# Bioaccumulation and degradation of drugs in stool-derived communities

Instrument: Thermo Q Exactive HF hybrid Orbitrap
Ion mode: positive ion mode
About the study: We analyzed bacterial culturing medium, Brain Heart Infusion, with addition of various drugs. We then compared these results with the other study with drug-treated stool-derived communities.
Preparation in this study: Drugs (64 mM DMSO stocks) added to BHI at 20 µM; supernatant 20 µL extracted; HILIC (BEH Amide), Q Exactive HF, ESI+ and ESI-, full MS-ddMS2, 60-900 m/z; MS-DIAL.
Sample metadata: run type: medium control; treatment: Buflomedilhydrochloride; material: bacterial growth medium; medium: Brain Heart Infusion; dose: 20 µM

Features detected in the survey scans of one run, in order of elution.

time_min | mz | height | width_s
0.34 | 285.893 | 3.7e6 | 2
0.34 | 233.915 | 3.2e6 | 1
0.34 | 142.962 | 3.0e6 | 2
0.34 | 235.913 | 2.8e6 | 1
0.34 | 143.959 | 2.8e6 | 2
0.34 | 336.802 | 2.7e6 | 2
0.34 | 140.962 | 2.6e6 | 1
0.34 | 464.722 | 2.4e6 | 2
0.34 | 142.959 | 2.0e6 | 2
0.34 | 72.081 | 1.7e6 | 1
0.34 | 88.076 | 1.7e6 | 1
0.34 | 286.891 | 1.5e6 | 2
0.34 | 364.797 | 1.5e6 | 2
0.34 | 145.979 | 1.5e6 | 1
0.34 | 111.968 | 1.4e6 | 2
0.34 | 130.097 | 1.3e6 | 1
0.34 | 366.798 | 1.2e6 | 1
0.34 | 100.932 | 1.1e6 | 2
0.34 | 116.972 | 9.9e5 | 1
0.34 | 144.138 | 9.4e5 | 1
0.34 | 95.974 | 8.3e5 | 2
0.34 | 212.074 | 7.9e5 | 1
0.34 | 115.123 | 7.7e5 | 1
0.34 | 131.930 | 7.7e5 | 1
0.34 | 116.082 | 6.9e5 | 1
0.34 | 141.952 | 6.7e5 | 3
0.34 | 141.965 | 6.2e5 | 2
0.34 | 462.727 | 5.5e5 | 2
0.34 | 141.927 | 5.5e5 | 1
0.34 | 100.112 | 5.5e5 | 4
0.34 | 146.948 | 5.2e5 | 1
0.34 | 314.849 | 4.8e5 | 2
0.34 | 136.062 | 4.8e5 | 2
0.34 | 114.964 | 4.8e5 | 2
0.34 | 118.123 | 4.6e5 | 2
0.34 | 112.956 | 4.6e5 | 2
0.34 | 118.967 | 4.4e5 | 1
0.34 | 368.793 | 4.1e5 | 1
0.34 | 96.961 | 4.1e5 | 4
0.34 | 127.098 | 4.0e5 | 1
0.34 | 114.956 | 3.9e5 | 1
0.34 | 125.107 | 3.7e5 | 2
0.34 | 98.969 | 3.4e5 | 1
0.34 | 119.090 | 3.3e5 | 2
0.34 | 115.979 | 3.1e5 | 2
0.34 | 99.011 | 3.1e5 | 1
0.34 | 96.972 | 3.1e5 | 4
0.34 | 118.065 | 2.8e6 | 8
0.34 | 180.159 | 1.9e6 | 6
0.34 | 72.938 | 1.6e6 | 2
0.34 | 505.749 | 1.5e6 | 2
0.34 | 303.904 | 1.4e6 | 2
0.34 | 157.974 | 1.3e6 | 2
0.34 | 405.824 | 1.1e6 | 3
0.34 | 128.951 | 9.6e5 | 3
0.34 | 332.911 | 7.8e5 | 3
0.34 | 291.884 | 7.6e5 | 2
0.34 | 107.517 | 7.5e5 | 2
0.34 | 163.965 | 6.6e5 | 1
0.34 | 130.966 | 5.6e5 | 4
0.34 | 98.962 | 5.5e5 | 2
0.34 | 400.845 | 5.4e5 | 3
0.34 | 70.066 | 4.8e5 | 4
0.34 | 334.807 | 4.5e5 | 1
0.34 | 377.829 | 4.3e5 | 3
0.34 | 177.980 | 4.3e5 | 3
0.34 | 332.860 | 3.8e5 | 1
0.34 | 437.814 | 3.7e5 | 2
0.34 | 320.884 | 3.5e5 | 2
0.34 | 503.753 | 3.2e5 | 2
0.35 | 140.996 | 2.3e6 | 6
0.35 | 188.978 | 9.6e5 | 6
0.35 | 125.972 | 5.1e5 | 5
0.35 | 108.518 | 3.7e5 | 2
0.35 | 160.964 | 3.7e5 | 3
0.36 | 99.014 | 9.0e5 | 5
0.36 | 142.991 | 8.6e5 | 6
0.36 | 326.920 | 2.4e6 | 3
0.36 | 125.071 | 2.1e6 | 3
0.36 | 166.097 | 2.0e6 | 3
0.36 | 536.165 | 2.0e6 | 2
0.36 | 223.988 | 1.4e6 | 13
0.36 | 589.397 | 1.3e6 | 2
0.36 | 680.480 | 1.2e6 | 2
0.36 | 327.008 | 9.1e5 | 14
0.36 | 327.918 | 7.9e5 | 3
0.36 | 129.959 | 7.8e5 | 7
0.36 | 663.454 | 6.3e5 | 2
0.36 | 207.124 | 5.6e5 | 4
0.36 | 355.876 | 5.3e5 | 3
0.36 | 610.183 | 4.6e5 | 2
0.36 | 419.315 | 4.4e5 | 3
0.36 | 628.550 | 4.2e5 | 2
0.36 | 708.511 | 4.1e5 | 2
0.36 | 654.332 | 3.9e5 | 2
0.36 | 565.566 | 3.3e5 | 4
0.36 | 600.519 | 3.0e5 | 2
0.37 | 313.143 | 1.9e6 | 14
0.37 | 201.991 | 9.5e5 | 3
0.37 | 433.819 | 8.1e5 | 3
